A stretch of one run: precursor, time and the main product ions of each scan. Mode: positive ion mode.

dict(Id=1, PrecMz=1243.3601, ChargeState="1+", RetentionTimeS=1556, ions=[(1225.7949,79),(1224.8833,100),(1207.2832,7),(1182.9907,11),(1111.7192,8),(1110.6675,5),(895.8854,5)])

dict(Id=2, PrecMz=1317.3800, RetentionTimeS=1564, ions=[(1309.0271,41),(1299.8307,40),(1299.1254,100),(1280.7209,22),(1260.1849,17),(1245.6041,10),(1228.8896,5),(1227.0342,12),(1182.5367,26),(1176.5126,11),(1165.0959,22),(1150.9429,16),(1107.2391,22),(1062.8519,10),(1055.0289,36),(953.7137,9),(897.9553,38),(703.5199,7)])

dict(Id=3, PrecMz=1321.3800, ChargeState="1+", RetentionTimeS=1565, ions=[(1304.1021,17),(1303.1947,100),(1286.1259,22),(1279.7971,6),(1269.7789,8),(1259.2827,50),(1078.4357,35),(959.8566,22),(714.6784,27),(561.5464,11)])

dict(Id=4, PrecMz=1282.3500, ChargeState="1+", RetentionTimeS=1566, ions=[(507.0759,24),(506.1651,41),(505.1616,35),(504.1612,31),(433.0908,39),(432.0208,42),(431.1043,100),(430.1452,52),(429.0983,69),(359.0796,25),(358.0986,33),(357.1511,87),(356.0764,67),(355.1382,72),(343.0615,25),(342.0341,57),(326.8267,22),(281.0756,41)])

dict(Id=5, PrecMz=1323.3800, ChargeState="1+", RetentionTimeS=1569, ions=[(1311.9047,22),(1305.6003,100),(1280.8949,22),(1275.6262,33),(1272.1135,58),(1266.8756,30),(1263.9591,46),(1263.0621,66),(1250.2812,25),(1223.2792,24),(1099.5814,39),(1080.0247,23),(1052.2998,32),(974.8318,32),(967.6584,25),(843.7817,24),(409.1081,25),(391.1159,35)])

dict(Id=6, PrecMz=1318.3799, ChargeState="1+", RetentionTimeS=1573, ions=[(1302.4749,16),(1301.8060,45),(1301.1364,100),(1282.7856,12),(1263.9409,18),(1260.9397,18),(1232.9994,14),(1176.2454,14),(1119.3888,16),(1089.3588,15),(1053.6790,18),(1046.9407,31),(1002.7489,13),(999.7820,21),(953.6317,16),(865.7314,25),(829.7597,18),(488.4624,19)])

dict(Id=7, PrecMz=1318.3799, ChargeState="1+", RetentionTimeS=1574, ions=[(1300.8479,25),(1299.9431,100),(1268.6364,15),(1261.2467,16),(1260.0215,24),(1252.8976,11),(1228.2184,12),(1191.0497,10),(1186.6345,10),(1162.7106,13),(1078.1101,9),(1062.3250,11),(1031.0276,10),(1012.9637,18),(983.7712,12),(937.7422,10),(836.8644,10),(754.8795,10)])

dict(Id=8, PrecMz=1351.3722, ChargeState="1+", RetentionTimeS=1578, ions=[(415.0366,24),(400.9841,21),(359.0283,50),(356.0697,22),(355.0697,68),(344.9761,22),(341.0176,74),(299.0616,67),(285.0095,48),(282.0518,22),(281.0508,100),(266.9986,26),(239.0948,33),(225.0427,93),(221.0842,100),(207.0322,26),(149.0447,88),(147.0656,24)])

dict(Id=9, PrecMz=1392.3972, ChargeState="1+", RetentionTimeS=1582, ions=[(1386.2896,100),(1374.0725,40),(1373.2018,81),(1360.8883,71),(1345.1951,77),(1328.2712,58),(1137.7006,56),(980.2124,41),(622.8264,18)])

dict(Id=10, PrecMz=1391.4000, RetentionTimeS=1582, ions=[(1355.6172,32),(1329.3163,32),(1326.0303,55),(1081.3022,64),(1064.4396,97),(635.4756,100),(623.5201,37),(473.3329,18),(465.2633,16),(445.4042,23)])

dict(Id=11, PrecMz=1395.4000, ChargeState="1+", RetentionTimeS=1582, ions=[(1379.0436,35),(1378.0863,100),(1376.8674,19),(1369.3951,22),(1365.1503,79),(1361.5708,53),(1360.5485,29),(1340.9963,46),(1292.9967,44),(1237.1979,27),(1227.0171,32),(1138.8296,14),(1074.1095,47),(1056.7870,14),(975.1034,29),(973.6233,70),(535.4253,37),(343.1791,55)])

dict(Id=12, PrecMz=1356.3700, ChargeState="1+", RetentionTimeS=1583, ions=[(1283.9701,38),(1046.8042,38),(814.8534,42),(693.7772,39),(606.5947,38),(590.8805,44),(469.0921,42),(381.3665,37),(346.9945,42),(343.0167,53),(285.0090,46),(283.0504,52),(281.0528,100),(225.0418,66),(221.0804,41),(173.9346,38),(149.0455,65),(117.8916,37)])

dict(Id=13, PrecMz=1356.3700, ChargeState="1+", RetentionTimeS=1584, ions=[(899.5198,21),(508.0853,27),(506.1682,26),(433.1397,51),(432.1514,68),(431.0576,75),(430.0764,86),(429.1276,58),(418.0833,23),(358.0498,26),(356.9993,75),(356.0286,100),(354.9598,53),(342.9892,80),(342.0632,21),(341.1031,49),(329.9220,28),(281.1550,43)])

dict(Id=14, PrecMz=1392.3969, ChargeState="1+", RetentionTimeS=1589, ions=[(1376.6700,24),(1376.0215,100),(1371.9464,20),(1359.8807,39),(1334.1718,40),(1293.9547,26),(1285.3882,30),(1276.3826,19),(1262.9757,25),(1226.9529,23),(1220.1288,37),(1175.6359,27),(1165.8123,21),(1052.2954,29),(1033.2709,32),(599.3412,39),(553.1711,29),(543.1312,21)])

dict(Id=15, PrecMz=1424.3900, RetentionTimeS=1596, ions=[(576.9714,6),(502.9918,43),(428.9567,100),(414.9256,9),(369.0077,5),(358.9745,5),(354.9664,74),(340.9252,39),(326.9622,9),(324.8930,17)])

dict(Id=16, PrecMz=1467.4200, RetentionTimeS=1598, ions=[(1450.4374,88),(1225.2151,18),(1187.2090,13),(1132.9478,100)])

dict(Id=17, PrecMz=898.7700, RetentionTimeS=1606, ions=[(881.7046,100),(880.8425,19),(863.7075,6),(603.4910,5),(602.5046,5),(601.4872,34),(600.5085,34),(599.5223,17),(598.5063,6)])

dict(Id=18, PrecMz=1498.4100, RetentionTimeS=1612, ions=[(1482.4159,5),(1481.1038,7),(1479.9136,18),(1465.0292,41),(1463.9170,16),(1449.3829,9),(1425.0068,14),(1111.0977,5),(502.9944,32),(446.8545,8),(429.0503,100),(414.9964,12),(371.0684,8),(369.2886,12),(355.0726,33),(344.8352,8),(340.8979,69),(324.9310,11)])

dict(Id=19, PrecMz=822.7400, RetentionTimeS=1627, ions=[(805.6486,35),(605.4798,12),(604.4866,8),(579.4448,16),(578.4293,11),(577.4200,70),(576.4673,52),(575.4330,11),(551.4119,57),(550.4435,49),(549.4297,100),(548.4182,74),(547.4131,21),(525.3934,63),(524.4053,63),(523.4086,76),(522.4043,57),(521.4030,20)])

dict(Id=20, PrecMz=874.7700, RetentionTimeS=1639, ions=[(857.6487,100),(839.6970,11),(603.4716,6),(602.4924,5),(601.4703,30),(600.4995,26),(599.5087,7),(579.5009,14),(578.4943,14),(577.4840,34),(576.4810,28),(575.4694,18),(574.4765,10)])

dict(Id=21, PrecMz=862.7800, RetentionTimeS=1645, ions=[(603.5273,58),(602.5222,42),(601.5210,9),(591.5312,17),(590.5222,8),(589.5089,44),(588.5067,39),(577.5100,44),(576.5075,41),(575.5015,18),(565.5099,100),(564.5065,91),(563.4962,78),(562.4915,56),(561.4887,14),(266.2569,8),(109.1013,8),(95.0853,15)])

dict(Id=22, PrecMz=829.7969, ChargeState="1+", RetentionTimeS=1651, ions=[(570.5481,100),(523.4715,45),(272.2961,9),(225.2215,10),(109.1009,5),(95.0854,6)])

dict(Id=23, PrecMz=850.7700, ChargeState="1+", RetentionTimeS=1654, ions=[(833.6725,30),(605.4963,20),(604.5307,16),(579.4607,49),(578.4799,44),(577.4812,81),(576.4991,62),(575.4688,17),(551.4434,100),(550.4636,100),(549.4825,31)])

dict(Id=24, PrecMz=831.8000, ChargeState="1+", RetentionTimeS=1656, ions=[(814.7448,8),(603.4755,5),(577.4513,6),(575.4944,16),(572.5278,100),(571.5478,82),(570.5688,24),(549.4698,9),(525.4712,33),(524.4697,32),(523.4653,12)])

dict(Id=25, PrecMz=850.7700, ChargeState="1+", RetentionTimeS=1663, ions=[(833.6345,16),(605.5359,6),(604.5268,6),(579.5186,21),(578.4709,20),(577.4531,100),(576.4847,75),(575.5043,21),(553.4665,57),(552.4798,58),(551.4844,47),(550.4644,31),(549.4775,10)])

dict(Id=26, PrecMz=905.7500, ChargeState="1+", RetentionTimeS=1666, ions=[(887.7672,5),(649.4872,20),(627.4913,5),(626.4918,7),(625.5128,77),(624.5605,9),(623.5066,100),(622.6733,4),(621.4711,27),(605.5173,5),(604.5168,5),(603.5396,11),(601.5115,11),(599.4982,16)])

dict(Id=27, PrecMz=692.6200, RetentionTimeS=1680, ions=[(675.6158,34),(674.5010,15),(371.2830,68),(370.2247,100),(369.4043,31)])

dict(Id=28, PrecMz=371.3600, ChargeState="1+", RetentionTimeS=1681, ions=[(289.1875,53),(288.2001,47),(274.1919,47),(261.2151,39),(260.2115,63),(259.1693,46),(258.1632,44),(245.1820,68),(244.1936,100),(235.1243,42),(234.1604,52),(204.1129,48),(190.1074,46),(162.0490,65),(161.1365,40),(148.0120,42),(136.0272,40),(135.0501,37)])

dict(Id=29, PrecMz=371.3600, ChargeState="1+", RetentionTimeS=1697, ions=[(289.2647,41),(288.2705,62),(274.2666,57),(260.2509,64),(259.2317,49),(258.2181,50),(245.2754,36),(244.2343,100),(243.2354,46),(234.2303,40),(230.2853,37),(216.1786,44),(204.2057,38),(203.1744,32),(190.1616,39),(162.1416,44),(161.1262,34),(135.0533,33)])

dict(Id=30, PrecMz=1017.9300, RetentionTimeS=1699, ions=[(729.6782,4),(649.5466,64),(647.5486,26),(565.4479,6),(493.4303,7),(369.3107,100)])

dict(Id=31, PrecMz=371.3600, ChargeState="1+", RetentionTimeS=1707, ions=[(289.2345,55),(288.2353,56),(274.2296,44),(261.2053,42),(260.2010,56),(259.1945,53),(258.2179,47),(245.1913,66),(244.2030,100),(235.1829,41),(234.1605,59),(216.1532,48),(204.0923,42),(190.1125,46),(162.0626,57),(161.0701,49),(136.0284,41),(135.0195,40)])

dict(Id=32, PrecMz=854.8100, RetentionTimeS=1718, ions=[(581.5088,100),(580.5422,85),(579.5805,26),(553.4796,61),(552.5215,61),(551.4987,19)])

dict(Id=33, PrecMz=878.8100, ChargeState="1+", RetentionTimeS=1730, ions=[(861.7328,10),(605.4909,75),(604.5546,12),(579.4479,100),(578.4868,18),(577.4616,73)])

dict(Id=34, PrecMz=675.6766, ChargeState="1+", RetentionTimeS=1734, ions=[(657.6353,15),(370.3387,4),(369.3438,11),(307.2699,40),(306.2328,100),(305.2724,72)])

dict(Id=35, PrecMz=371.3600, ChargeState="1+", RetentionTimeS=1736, ions=[(288.2455,50),(274.2042,44),(261.1946,33),(260.1982,63),(259.1998,42),(258.1947,51),(245.1658,49),(244.1712,100),(243.1620,36),(234.1840,36),(230.1323,40),(216.1388,33),(204.1892,44),(190.1146,34),(176.0950,31),(162.0721,43),(161.0555,36),(135.0144,32)])

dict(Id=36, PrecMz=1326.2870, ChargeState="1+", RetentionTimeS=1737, ions=[(1313.8967,26),(1308.5629,29),(1296.0880,100),(1284.5626,50),(1283.3040,22),(1279.9718,32),(1266.9860,31),(1241.9736,39),(1153.1393,21),(1025.4928,12),(919.6708,67),(811.8000,22),(755.3754,77),(674.4189,39),(663.4518,38),(459.1117,36),(383.0453,27),(343.1074,16)])

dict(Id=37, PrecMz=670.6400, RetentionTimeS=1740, ions=[(653.4168,17),(652.2615,16),(624.4461,10),(578.3508,5),(555.3939,10),(511.1940,4),(371.3152,28),(370.3941,34),(369.2658,18),(345.0992,7),(303.1351,100)])

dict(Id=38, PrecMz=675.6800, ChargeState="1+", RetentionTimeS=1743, ions=[(657.7036,7),(371.2236,6),(307.1880,40),(306.1853,100),(305.1755,68)])

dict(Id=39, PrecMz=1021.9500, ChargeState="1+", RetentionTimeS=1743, ions=[(745.5462,13),(739.6312,36),(738.6246,24),(733.5798,23),(732.5947,18),(725.5630,13),(719.5574,15),(718.3712,11),(699.6674,17),(691.5643,16),(664.6282,11),(653.5741,37),(652.5378,39),(651.5687,25),(650.5083,13),(371.2318,34),(370.2311,100),(369.2534,84)])

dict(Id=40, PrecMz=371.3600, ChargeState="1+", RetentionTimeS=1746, ions=[(289.2774,70),(288.3080,60),(275.2519,46),(261.2144,47),(260.2425,67),(259.2108,76),(258.2231,61),(245.2187,73),(244.2280,100),(234.2176,59),(216.1588,51),(204.2076,49),(190.0997,47),(176.1144,46),(162.0881,61),(149.0785,44),(148.0927,46),(135.0423,51)])

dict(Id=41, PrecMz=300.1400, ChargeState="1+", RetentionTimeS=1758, ions=[(283.2043,100),(282.1456,57),(272.1357,11),(264.2403,24),(255.1502,13),(245.1602,15),(240.1122,51),(230.2733,15),(196.9856,16),(185.0425,9),(184.2329,24),(182.0718,10),(174.1026,8),(173.1912,9),(149.1598,15),(114.1037,35),(101.1015,15),(100.1189,9)])

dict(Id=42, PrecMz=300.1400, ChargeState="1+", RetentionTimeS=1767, ions=[(283.3207,100),(271.1606,29),(265.2603,45),(256.2478,13),(245.2029,43),(224.2543,15),(200.9221,42),(198.1157,21),(187.2088,38),(181.1597,36),(133.9812,8),(121.1163,21),(114.1073,48),(107.0829,29)])

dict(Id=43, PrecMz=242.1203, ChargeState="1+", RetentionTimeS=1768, ions=[(225.1556,7),(224.1447,41),(199.9349,12),(195.9991,6),(184.1270,6),(183.1638,11),(181.9487,100),(181.1850,7),(169.1303,9)])

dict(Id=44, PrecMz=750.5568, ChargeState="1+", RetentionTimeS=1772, ions=[(733.5745,70),(732.5620,100),(731.7548,48),(721.2953,19),(715.2755,33),(705.6636,25),(704.4783,26),(692.3942,40),(691.7027,39),(690.4454,35),(665.3557,25),(663.3928,58),(626.6441,27),(620.3506,21),(614.3486,34),(564.3959,19),(562.3974,26),(369.3344,20)])

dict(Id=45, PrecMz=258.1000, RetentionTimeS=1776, ions=[(241.1281,100),(240.1186,63),(218.0552,9),(215.9244,7),(213.2402,10),(211.0981,7),(200.9908,13),(199.0844,9),(198.0006,13),(197.1484,6),(183.9938,12),(174.1674,8),(161.0966,9),(147.0859,9),(128.0192,11),(110.1251,5),(109.0044,5),(98.0811,6)])

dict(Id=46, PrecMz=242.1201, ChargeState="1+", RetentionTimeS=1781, ions=[(225.1775,16),(224.1258,29),(223.1970,5),(206.1879,4),(200.0111,11),(184.0651,6),(183.0206,6),(181.9001,100),(181.0283,5),(169.0207,12),(156.0741,4),(98.0401,6)])

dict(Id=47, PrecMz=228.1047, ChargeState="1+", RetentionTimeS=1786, ions=[(211.0356,61),(210.0668,100),(205.1245,11),(193.2116,37),(187.0561,79),(186.0653,49),(170.0030,86),(169.0917,20),(168.0071,73),(166.9632,10),(166.1266,10),(141.1311,12),(139.0998,11),(128.0920,6),(123.1448,7),(122.0992,7),(110.0404,8),(109.0317,8)])

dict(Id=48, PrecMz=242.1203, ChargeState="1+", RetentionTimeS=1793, ions=[(225.2210,10),(224.0780,31),(200.0573,8),(184.1790,7),(182.9592,10),(181.9182,100),(98.0295,6)])

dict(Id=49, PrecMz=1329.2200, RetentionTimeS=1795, ions=[(1312.0472,19),(1311.0818,100),(1310.3032,59),(1298.3218,42),(1286.2776,16),(1282.8503,21),(1271.0106,16),(1270.0917,15),(1268.9244,40),(1267.4303,16),(1243.0995,16),(1228.1188,16),(1197.9625,17),(1193.9230,30),(1192.8975,27),(966.9412,22),(676.4651,55),(675.5494,87)])

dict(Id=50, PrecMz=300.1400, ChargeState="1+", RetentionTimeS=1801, ions=[(283.2486,100),(282.0775,33),(265.1208,10),(264.2100,27),(243.1139,7),(240.0574,36),(227.9588,7),(222.1446,5),(219.0790,13),(214.0325,10),(168.0934,21),(124.1506,29),(114.0802,9),(105.9589,17)])

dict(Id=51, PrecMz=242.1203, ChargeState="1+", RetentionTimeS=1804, ions=[(225.0815,12),(224.1280,29),(214.1433,6),(206.1314,4),(200.1826,12),(197.2222,6),(196.0338,5),(183.9225,7),(183.0381,17),(181.9574,100),(181.0579,6),(168.9919,6),(98.1060,6)])

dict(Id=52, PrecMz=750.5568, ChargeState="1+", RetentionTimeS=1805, ions=[(733.4073,71),(732.5573,90),(731.8999,45),(716.3561,19),(715.6211,25),(704.3466,21),(692.4002,100),(691.4498,27),(690.5311,70),(688.4081,22),(665.2894,40),(663.5884,44),(632.4327,20),(626.5905,19),(614.2499,19),(564.5741,20),(554.1154,19),(321.3423,20)])

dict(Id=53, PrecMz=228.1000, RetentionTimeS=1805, ions=[(211.1697,71),(210.1853,100),(205.0314,6),(193.1631,23),(186.9839,90),(186.0183,28),(182.2052,19),(175.1544,21),(171.0768,8),(170.0173,49),(169.2170,33),(167.9891,73),(167.1389,10),(155.1678,8),(151.1435,13),(127.1293,6),(114.0839,5),(113.0659,8)])

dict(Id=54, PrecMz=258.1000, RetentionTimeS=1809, ions=[(241.1428,100),(240.1760,55),(228.9497,11),(222.1039,14),(217.8277,12),(215.0835,5),(213.0666,6),(212.0354,12),(199.1215,20),(197.9116,19),(190.8800,13),(185.0777,6),(184.2067,15),(170.9000,7),(147.1475,5),(134.9871,7),(126.9315,7),(114.0896,6)])

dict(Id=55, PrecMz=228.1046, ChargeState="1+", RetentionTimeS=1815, ions=[(211.1107,60),(210.0469,100),(201.0184,5),(200.1799,10),(193.1703,19),(192.2138,27),(187.9083,11),(186.9189,58),(186.0225,44),(182.1263,11),(169.9634,51),(169.1146,39),(167.9994,88),(165.1718,5),(151.0558,5),(128.1722,7),(114.0719,5),(98.0875,7)])

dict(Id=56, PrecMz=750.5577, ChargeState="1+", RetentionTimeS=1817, ions=[(733.3843,35),(732.6318,81),(732.0181,49),(730.9573,21),(715.5222,17),(714.9117,21),(713.9996,18),(696.6594,25),(693.1758,20),(692.3015,100),(691.2774,30),(690.2070,81),(663.5092,37),(662.9030,23),(615.2697,29),(614.2193,48),(574.4202,17),(390.2544,18)])

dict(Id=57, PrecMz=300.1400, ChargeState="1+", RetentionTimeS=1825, ions=[(283.2575,100),(282.2954,63),(281.3327,7),(256.1176,5),(240.1252,10),(236.1755,31),(179.0518,15),(159.0564,8),(97.0986,10)])

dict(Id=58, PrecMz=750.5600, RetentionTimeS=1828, ions=[(733.5276,71),(732.4213,100),(715.6062,20),(714.7866,30),(704.5053,22),(692.3216,55),(691.2173,28),(690.2940,64),(676.0585,22),(674.3175,20),(665.5620,40),(664.8729,40),(663.4386,56),(662.5973,19),(614.3074,30),(575.4324,16),(564.4259,16),(303.1784,40)])

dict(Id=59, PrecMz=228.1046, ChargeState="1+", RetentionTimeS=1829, ions=[(211.1574,100),(210.0561,94),(193.0383,21),(192.1856,51),(191.1779,12),(187.9119,8),(186.9777,96),(181.0833,9),(169.9657,82),(169.0712,23),(167.9038,99),(165.0978,8),(153.1018,9),(140.0190,9),(136.0592,18),(130.0596,11),(125.1400,8),(87.0924,8)])

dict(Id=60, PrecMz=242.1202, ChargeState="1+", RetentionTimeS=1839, ions=[(225.0992,14),(224.2039,14),(196.2222,6),(182.9470,14),(181.9411,100),(169.0975,7),(98.0702,6)])

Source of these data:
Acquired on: LTQ Velos ETD
Method: LC-MS/MS lipidomics, positive mode
Run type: pooled QC
Study: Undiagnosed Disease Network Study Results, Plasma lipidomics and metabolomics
